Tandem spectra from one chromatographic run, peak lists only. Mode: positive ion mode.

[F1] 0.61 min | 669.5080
[395.9580] 5; [477.9944] 5; [519.9913] 5; [537.9943] 5; [540.0123] 24
[558.0248] 5; [582.0154] 11; [602.0192] 33; [621.9294] 11; [622.0290] 100
[623.0328] 25; [624.0422] 6; [641.0021] 7

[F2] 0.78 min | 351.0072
[105.0785] 5; [134.0369] 6; [145.0233] 6; [192.1465] 6; [215.1208] 8
[229.9258] 10; [230.9281] 5; [255.0187] 10; [259.1137] 6; [270.9860] 6
[271.9383] 6; [305.1306] 5; [313.9415] 8; [349.1824] 100

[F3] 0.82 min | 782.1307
[144.0809] 100; [145.0824] 12; [161.1048] 8; [539.9985] 1; [622.0290] 18
[623.0264] 3

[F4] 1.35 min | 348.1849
[112.1104] 5; [123.0188] 6; [123.0450] 100; [124.0494] 14; [136.0746] 5
[137.0600] 11; [165.0532] 10; [166.0564] 5; [176.0012] 4; [205.1292] 6
[211.0959] 4; [222.1135] 69; [223.1151] 4; [293.1836] 22

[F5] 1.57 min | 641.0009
[207.9542] 5; [352.9448] 5; [393.9623] 7; [395.9600] 5; [455.9904] 8
[518.0095] 11; [522.0081] 6; [542.0005] 6; [562.0038] 8; [582.0162] 14
[602.0196] 100; [603.0304] 12; [619.9617] 8; [637.9690] 5

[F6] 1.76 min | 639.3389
[150.0959] 9; [219.1481] 8; [222.1137] 47; [291.1702] 16; [293.1863] 28
[401.2071] 10; [518.0117] 8; [562.0103] 13; [582.0115] 13; [601.9593] 10
[602.0245] 100; [603.0215] 12; [621.3309] 9; [639.3338] 23

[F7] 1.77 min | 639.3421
[191.1538] 9; [219.1487] 15; [222.1117] 77; [291.1741] 11; [293.1839] 42
[440.2543] 10; [455.9977] 9; [518.0034] 11; [541.9984] 11; [582.0171] 19
[602.0227] 100; [603.0336] 12; [621.3290] 17; [639.3403] 36

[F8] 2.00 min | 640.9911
[188.0091] 5; [222.1140] 7; [319.1790] 6; [321.2046] 7; [372.9540] 5
[455.9915] 9; [501.9789] 7; [540.0140] 10; [562.0148] 8; [582.0166] 7
[602.0268] 100; [603.0248] 21; [619.9567] 10; [620.9802] 6

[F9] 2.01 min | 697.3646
[336.1703] 5; [337.2165] 6; [422.1172] 6; [540.0138] 5; [622.0270] 13
[697.3604] 100

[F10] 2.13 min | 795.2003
[110.0718] 60; [263.1399] 100; [264.1420] 25; [283.1427] 14; [310.1363] 18
[311.1357] 14; [382.1794] 13; [421.1800] 14; [464.2106] 12; [602.0130] 18
[622.0197] 12; [655.2858] 14; [711.9409] 16; [729.9297] 12

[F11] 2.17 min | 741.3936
[622.0354] 5; [741.3872] 100

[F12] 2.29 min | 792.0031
[110.0709] 51; [155.0831] 13; [263.1393] 100; [264.1437] 13; [283.1406] 15
[310.1378] 18; [311.1340] 11; [352.1256] 8; [382.1788] 11; [464.2076] 11
[492.2210] 11; [527.7430] 9; [622.0397] 8; [655.2805] 11

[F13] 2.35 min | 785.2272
[99.0569] 3; [213.0926] 4; [217.1260] 4; [316.0501] 4; [330.1304] 3
[331.0117] 4; [331.0809] 100; [332.0414] 4; [332.0826] 23; [333.0811] 3
[383.0789] 3; [477.9825] 3; [622.0244] 4; [740.5693] 3

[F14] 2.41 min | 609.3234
[165.0558] 5; [189.1379] 5; [207.1506] 7; [222.1120] 100; [223.1174] 9
[293.1847] 18; [294.1901] 6; [301.0703] 42; [302.0776] 5; [303.0864] 10
[371.1987] 17; [427.2681] 6; [591.3135] 6; [609.3282] 80

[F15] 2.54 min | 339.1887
[126.0928] 5; [136.0770] 45; [164.0715] 100; [165.0732] 19; [255.0755] 7
[280.1259] 5; [335.1642] 5

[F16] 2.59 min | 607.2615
[133.0837] 6; [163.0411] 11; [207.1423] 6; [211.0988] 6; [221.1239] 7
[222.1125] 45; [287.1108] 6; [293.1861] 36; [321.2111] 5; [339.2201] 8
[417.1788] 13; [427.2631] 19; [428.2749] 6; [607.2574] 100

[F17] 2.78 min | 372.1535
[115.0901] 4; [148.0509] 59; [148.0900] 9; [149.0565] 4; [176.0835] 100
[177.0845] 6; [191.0358] 5; [229.9220] 6; [243.9391] 5; [247.9292] 11
[248.9148] 4; [311.9471] 4; [313.9332] 5; [353.9520] 4

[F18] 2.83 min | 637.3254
[196.0696] 5; [271.1421] 5; [339.2240] 6; [343.1322] 5; [343.1673] 39
[344.1726] 100; [345.1759] 21; [469.1609] 4; [469.2519] 14; [470.2627] 7
[510.2114] 4; [512.2449] 12; [602.0281] 14; [637.3204] 26

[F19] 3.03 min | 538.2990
[133.0861] 19; [137.0441] 7; [144.0770] 13; [177.1156] 16; [187.0732] 6
[201.0852] 7; [221.1415] 10; [245.0688] 6; [251.0694] 8; [331.0916] 7
[463.2591] 7; [535.7892] 16; [536.7965] 7; [538.2952] 100

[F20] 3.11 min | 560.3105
[133.0846] 11; [134.0883] 2; [144.0755] 4; [177.1110] 8; [184.0755] 2
[207.0529] 3; [221.1319] 3; [251.0794] 2; [377.1345] 2; [523.2808] 4
[557.8114] 6; [558.2401] 2; [558.3780] 100; [560.3109] 70

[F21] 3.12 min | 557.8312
[133.0867] 100; [134.0881] 16; [147.0421] 19; [166.0891] 16; [177.1112] 66
[218.0972] 21; [221.1346] 27; [239.1502] 18; [251.0844] 18; [253.0771] 16
[277.0937] 27; [283.1794] 22; [309.1916] 19; [324.1284] 16

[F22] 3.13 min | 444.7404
[85.0290] 1; [98.0962] 3; [133.0999] 2; [137.0969] 1; [185.0389] 2
[225.1622] 1; [292.1158] 1; [372.7160] 2; [380.3310] 2; [396.3268] 2
[398.3419] 100; [399.3447] 26; [400.3478] 6; [444.7367] 2

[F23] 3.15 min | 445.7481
[98.0964] 6; [126.1241] 1; [170.9942] 1; [203.0496] 1; [372.7182] 1
[380.3366] 1; [398.3422] 100; [399.2943] 2; [399.3442] 32; [400.3476] 4
[401.3446] 2; [430.3316] 22; [431.3382] 2; [445.7484] 61

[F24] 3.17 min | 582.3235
[133.0855] 7; [177.1130] 5; [188.1039] 2; [221.1373] 2; [398.3437] 4
[558.0170] 3; [560.4016] 1; [561.4014] 2; [579.3196] 2; [579.4051] 6
[579.8226] 2; [580.3170] 2; [580.4067] 2; [582.3237] 100

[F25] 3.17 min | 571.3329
[89.0605] 44; [102.0695] 9; [122.0663] 9; [133.0850] 100; [134.0892] 19
[177.1124] 85; [221.1379] 27; [283.1705] 8; [347.1636] 9; [419.2419] 8
[435.2196] 9; [479.2604] 8; [523.2697] 11; [569.3242] 13

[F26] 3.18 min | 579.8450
[89.0561] 13; [133.0862] 100; [161.1300] 15; [175.0972] 13; [177.1144] 65
[188.1030] 21; [221.1410] 27; [229.0548] 13; [255.2088] 49; [398.3357] 24
[399.3476] 19; [540.0089] 11; [560.3992] 27; [561.3934] 17

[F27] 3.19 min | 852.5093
[850.4940] 14; [852.5093] 100

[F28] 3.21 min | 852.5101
[850.4931] 6; [852.5093] 100

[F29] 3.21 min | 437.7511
[96.0835] 13; [98.0923] 11; [133.0678] 9; [137.0587] 7; [145.0533] 8
[203.1069] 10; [229.0476] 9; [237.0223] 7; [270.0883] 7; [341.0235] 7
[398.3406] 100; [399.3486] 28; [400.3560] 7; [437.7479] 23

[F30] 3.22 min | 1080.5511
[852.5096] 100; [853.3895] 2; [853.5126] 46; [854.5143] 12; [855.5109] 3

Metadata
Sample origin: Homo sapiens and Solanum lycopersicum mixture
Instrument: maXis
Study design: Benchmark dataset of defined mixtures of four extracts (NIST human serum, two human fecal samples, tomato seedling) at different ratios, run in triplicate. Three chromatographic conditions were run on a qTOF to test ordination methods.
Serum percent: 25
Material: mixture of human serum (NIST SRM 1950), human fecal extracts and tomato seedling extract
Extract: 70/30 methanol/water, SPE Oasis HLB
Data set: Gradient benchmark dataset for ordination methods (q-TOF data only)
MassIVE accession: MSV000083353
